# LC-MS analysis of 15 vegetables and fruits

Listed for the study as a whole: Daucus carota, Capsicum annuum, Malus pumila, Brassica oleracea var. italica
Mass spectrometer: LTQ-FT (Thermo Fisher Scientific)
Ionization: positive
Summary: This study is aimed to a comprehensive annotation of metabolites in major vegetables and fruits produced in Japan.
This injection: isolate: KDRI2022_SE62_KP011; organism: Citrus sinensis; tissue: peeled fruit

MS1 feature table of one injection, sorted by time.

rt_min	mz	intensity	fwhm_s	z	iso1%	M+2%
75.50	613.692	2.0e4	93	-	-	-
75.50	425.119	2.0e4	17	-	-	-
75.50	325.211	1.0e4	38	-	-	-
75.58	373.240	1.1e4	82	-	-	-
75.58	512.270	7.8e3	33	-	-	-
75.72	480.308	3.5e4	21	-	-	-
75.72	355.229	1.1e4	197	-	-	-
75.80	679.390	3.8e4	17	-	-	-
75.80	701.372	3.3e4	17	-	-	-
75.80	696.416	3.0e4	17	-	-	-
75.87	614.740	4.3e4	107	-	-	-
75.87	402.358	2.4e4	15	-	-	-
75.87	749.419	9.4e3	22	-	-	-
75.93	271.207	6.2e3	31	-	-	-
76.00	614.278	2.9e4	73	-	-	-
76.00	207.159	8.2e3	107	-	-	-
76.04	964.826	2.7e4	87	-	-	-
76.04	839.161	1.4e4	73	-	-	-
76.16	562.954	1.2e4	27	-	-	-
76.24	325.114	6.8e3	46	-	-	-
76.40	313.070	1.6e4	19	-	-	-
76.40	751.775	1.2e4	31	-	-	-
76.49	468.308	8.2e4	27	1	27	-
76.56	408.277	5.6e3	39	-	-	-
76.64	506.325	2.9e4	27	-	-	-
76.71	329.004	1.7e4	30	-	-	-
76.71	512.272	9.7e3	66	-	-	-
76.77	327.008	1.4e4	43	-	-	-
76.97	357.246	1.1e4	167	-	-	-
76.97	325.212	5.5e3	67	-	-	-
77.14	303.086	1.3e4	212	-	-	-
77.21	480.309	3.7e4	26	-	-	-
77.36	580.340	6.3e4	22	1	29	-
77.36	512.334	4.3e4	26	-	-	-
77.36	583.255	3.5e4	22	-	-	-
77.50	520.267	1.1e5	27	1	28	-
77.50	839.157	1.4e4	68	-	-	-
77.50	382.248	7.4e3	50	-	-	-
77.65	959.677	2.0e4	135	-	-	-
77.65	1124.109	1.8e4	107	-	-	-
77.65	325.112	7.2e3	41	-	-	-
77.73	887.271	8.8e4	19	-	-	-
77.73	423.273	4.3e4	24	-	-	-
77.73	403.101	3.8e4	32	-	-	-
77.73	455.131	3.7e4	28	-	-	-
77.73	418.126	2.7e4	19	-	-	-
77.73	496.156	2.5e4	32	-	-	-
77.73	471.106	1.6e4	24	-	-	-
77.81	325.256	1.6e4	211	-	-	-
78.03	373.241	9.5e3	152	-	-	-
78.11	750.205	4.0e4	66	-	-	-
78.11	612.646	3.4e4	236	-	-	-
78.17	284.331	2.6e4	16	-	-	-
78.17	847.067	1.6e4	65	-	-	-
78.17	670.713	1.3e4	29	-	-	-
78.24	613.692	2.5e4	132	-	-	-
78.31	383.257	1.8e4	27	-	-	-
78.36	271.208	6.7e3	40	-	-	-
78.41	562.952	1.2e4	21	-	-	-
78.49	440.277	1.0e5	23	1	23	-
78.55	381.243	3.3e4	227	-	-	-
78.55	751.771	1.2e4	29	-	-	-
78.60	323.241	8.5e3	61	-	-	-
78.70	339.235	7.6e3	29	-	-	-
78.75	382.246	1.1e4	64	-	-	-
78.81	671.968	2.3e4	41	-	-	-
78.81	230.102	7.7e3	47	-	-	-
78.92	295.227	9.9e3	32	-	-	-
78.97	512.277	9.6e3	120	-	-	-
79.03	616.346	1.7e4	29	-	-	-
79.09	360.262	7.8e3	61	-	-	-
79.17	377.290	6.4e3	19	-	-	-
79.28	358.367	5.2e4	19	-	-	-
79.43	750.204	4.0e4	175	-	-	-
79.43	613.691	2.4e4	70	-	-	-
79.43	497.269	1.5e4	17	-	-	-
79.43	466.290	1.3e4	16	-	-	-
79.43	207.159	8.9e3	128	-	-	-
79.50	337.273	3.8e4	25	-	-	-
79.50	747.088	3.7e4	309	-	-	-
79.50	843.097	3.2e4	126	-	-	-
79.50	847.069	1.9e4	83	-	-	-
79.50	846.073	1.9e4	53	-	-	-
79.56	314.342	3.2e4	16	-	-	-
79.56	964.826	3.0e4	36	-	-	-
79.56	748.642	3.0e4	24	-	-	-
79.56	959.680	2.3e4	43	-	-	-
79.56	615.791	2.1e4	68	-	-	-
79.56	496.268	1.8e4	33	-	-	-
79.62	313.238	1.1e4	39	-	-	-
79.69	962.241	2.8e4	44	-	-	-
79.69	343.081	2.2e4	22	-	-	-
79.69	239.212	6.8e3	94	-	-	-
79.76	343.266	6.9e4	448	-	-	-
79.92	374.362	6.9e4	20	-	-	-
79.92	839.167	1.4e4	34	-	-	-
80.01	344.268	1.3e4	48	-	-	-
80.09	520.267	1.7e4	26	-	-	-
80.21	311.222	1.0e4	151	-	-	-
80.21	271.209	7.9e3	43	-	-	-
80.42	495.324	1.2e4	23	-	-	-
80.48	532.347	8.7e4	23	1	30	-
80.48	353.268	6.9e4	23	1	25	-
80.48	537.302	5.9e4	23	1	24	-
80.48	553.277	3.4e4	20	-	-	-
80.48	359.261	3.2e4	624	-	-	-
80.54	497.310	5.7e4	23	-	-	-
80.54	515.318	2.1e4	20	-	-	-
80.54	847.056	1.4e4	27	-	-	-
80.59	748.643	2.5e4	33	-	-	-
80.59	329.287	9.8e3	182	-	-	-
80.64	376.287	2.3e4	324	-	-	-
80.75	672.416	3.9e4	20	-	-	-
80.75	677.370	3.2e4	17	1	31	-
80.75	655.391	2.7e4	23	-	-	-
80.75	964.826	2.5e4	47	-	-	-
80.75	271.188	1.2e4	180	-	-	-
80.81	846.072	1.3e4	21	-	-	-
80.93	466.292	2.8e4	29	-	-	-
80.93	490.373	1.7e4	13	-	-	-
80.93	207.159	7.0e3	31	-	-	-
80.97	698.434	1.7e4	15	-	-	-
81.02	681.400	1.7e4	29	-	-	-
81.02	397.217	1.6e4	609	-	-	-
81.10	485.287	3.0e4	75	1	28	-
81.10	642.367	1.1e4	21	-	-	-
81.10	382.244	9.5e3	92	-	-	-
81.17	492.309	1.6e4	18	-	-	-
81.17	216.122	8.8e3	74	-	-	-
81.24	962.245	2.2e4	61	-	-	-
81.24	357.245	1.1e4	328	-	-	-
81.39	740.515	1.3e4	42	-	-	-
81.39	360.261	7.4e3	29	-	-	-
81.51	1039.670	1.0e5	21	1	58	-
81.51	542.322	3.0e4	21	-	-	-
81.51	964.822	2.8e4	47	-	-	-
81.51	613.692	2.3e4	83	-	-	-
81.51	1120.611	1.9e4	21	-	-	-
81.51	239.212	7.4e3	51	-	-	-
81.57	751.779	1.7e4	45	-	-	-
81.57	839.163	1.7e4	107	-	-	-
81.57	749.427	1.3e4	26	-	-	-
81.60	512.272	6.5e4	57	1	31	-
81.60	612.646	3.5e4	315	-	-	-
81.60	748.643	3.5e4	61	-	-	-
81.60	368.578	1.2e4	43	-	-	-
81.67	353.268	3.5e4	22	-	-	-
81.67	615.793	1.8e4	79	-	-	-
81.73	532.346	3.4e4	26	-	-	-
81.73	537.303	3.2e4	22	-	-	-
81.73	1124.114	1.6e4	23	-	-	-
81.94	454.292	1.0e5	26	1	23	-
82.05	344.268	1.0e4	30	-	-	-
82.05	382.246	1.0e4	34	-	-	-
82.05	254.103	6.2e3	32	-	-	-
82.10	199.988	8.3e3	32	-	-	-
82.24	666.603	1.0e4	27	-	-	-
82.32	494.318	1.4e4	42	-	-	-
82.39	843.098	2.5e4	34	-	-	-
82.53	425.288	4.0e4	20	-	-	-
82.53	452.319	1.5e4	17	-	-	-
82.60	622.378	2.4e4	17	-	-	-
82.67	492.307	1.1e4	23	-	-	-
82.67	357.242	9.8e3	32	-	-	-
82.73	698.431	3.4e4	20	-	-	-
82.80	703.385	2.7e4	20	-	-	-
82.80	1120.602	1.4e4	23	-	-	-
82.80	293.211	1.4e4	27	-	-	-
82.80	207.158	6.0e3	23	-	-	-
82.85	513.273	1.2e4	30	-	-	-
82.92	745.535	1.2e4	22	-	-	-
83.04	325.211	7.4e3	65	-	-	-
83.10	389.125	1.7e4	17	-	-	-
83.10	452.241	1.5e4	43	-	-	-
83.10	323.243	9.2e3	25	-	-	-
83.19	1039.673	1.2e5	22	1	56	-
83.19	542.321	3.9e4	30	1	47	-
83.19	558.294	3.4e4	25	-	-	-
83.27	520.258	1.3e4	18	-	-	-
83.34	341.250	8.1e4	849	1	25	-
83.34	967.425	2.5e4	61	-	-	-
83.34	277.216	1.9e4	20	-	-	-
83.34	299.239	6.4e3	25	-	-	-
83.41	508.340	3.6e4	43	-	-	-
83.41	846.066	1.9e4	70	-	-	-
83.48	973.623	7.9e4	29	1	49	-
83.48	454.405	9.4e3	26	-	-	-
83.53	677.020	6.6e4	1230	-	-	-
83.53	673.221	6.1e4	1161	-	-	-
83.53	614.739	5.2e4	625	-	-	-
83.53	959.682	2.2e4	187	-	-	-
83.59	750.204	4.6e4	213	-	-	-
83.59	748.642	3.3e4	85	-	-	-
83.59	610.567	2.4e4	671	-	-	-
83.59	749.413	1.1e4	29	-	-	-
83.59	281.247	9.8e3	133	-	-	-
83.64	313.273	7.0e4	29	-	-	-
83.64	436.282	4.0e4	14	-	-	-
83.64	967.410	2.7e4	54	-	-	-
83.64	812.550	2.3e4	24	-	-	-
